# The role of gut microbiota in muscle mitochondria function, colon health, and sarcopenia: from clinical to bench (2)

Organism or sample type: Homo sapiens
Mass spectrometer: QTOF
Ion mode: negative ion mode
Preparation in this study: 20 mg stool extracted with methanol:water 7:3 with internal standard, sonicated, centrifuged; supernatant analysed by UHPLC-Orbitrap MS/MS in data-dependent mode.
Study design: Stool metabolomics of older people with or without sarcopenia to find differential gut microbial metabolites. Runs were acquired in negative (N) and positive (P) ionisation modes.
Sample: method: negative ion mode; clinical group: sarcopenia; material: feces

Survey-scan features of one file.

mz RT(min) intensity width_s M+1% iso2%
428.206 5.34 2.9e2 2 - -
283.006 5.34 2.8e2 2 - -
231.064 5.35 1.2e3 3 - -
321.110 5.35 6.6e2 2 - -
461.159 5.35 6.4e2 4 - -
309.901 5.35 3.5e2 2 - -
269.010 5.35 3.2e2 2 - -
709.322 5.35 3.2e2 2 - -
553.283 5.35 3.1e2 3 - -
657.347 5.36 1.5e3 3 37 -
515.240 5.36 1.2e3 3 - -
234.038 5.36 8.2e2 3 - -
527.146 5.36 6.7e2 4 - -
673.341 5.36 6.3e2 9 - -
385.954 5.36 6.1e2 3 - -
207.019 5.36 4.9e2 2 - -
213.112 5.36 3.6e2 2 - -
113.989 5.36 2.8e2 6 - -
310.024 5.37 6.1e2 3 - -
271.155 5.37 5.9e2 4 - -
387.951 5.37 5.6e2 3 - -
577.232 5.37 5.3e2 3 - -
385.129 5.37 4.7e2 3 - -
545.295 5.37 3.6e2 2 - -
476.001 5.37 3.4e2 2 - -
351.136 5.37 1.4e3 3 - -
247.095 5.37 5.7e2 3 - -
357.097 5.37 3.1e2 4 - -
587.284 5.37 2.9e2 2 - -
547.327 5.38 7.5e2 4 - -
381.227 5.38 6.2e2 3 - -
353.134 5.38 6.1e2 3 - -
429.153 5.38 3.5e2 2 - -
341.196 5.38 3.4e2 9 - -
453.179 5.39 1.7e3 4 27 -
345.134 5.39 1.4e3 3 - -
301.143 5.39 6.7e2 3 - -
655.331 5.39 4.0e2 6 - -
241.144 5.39 3.1e2 18 - -
584.303 5.39 2.7e2 5 - -
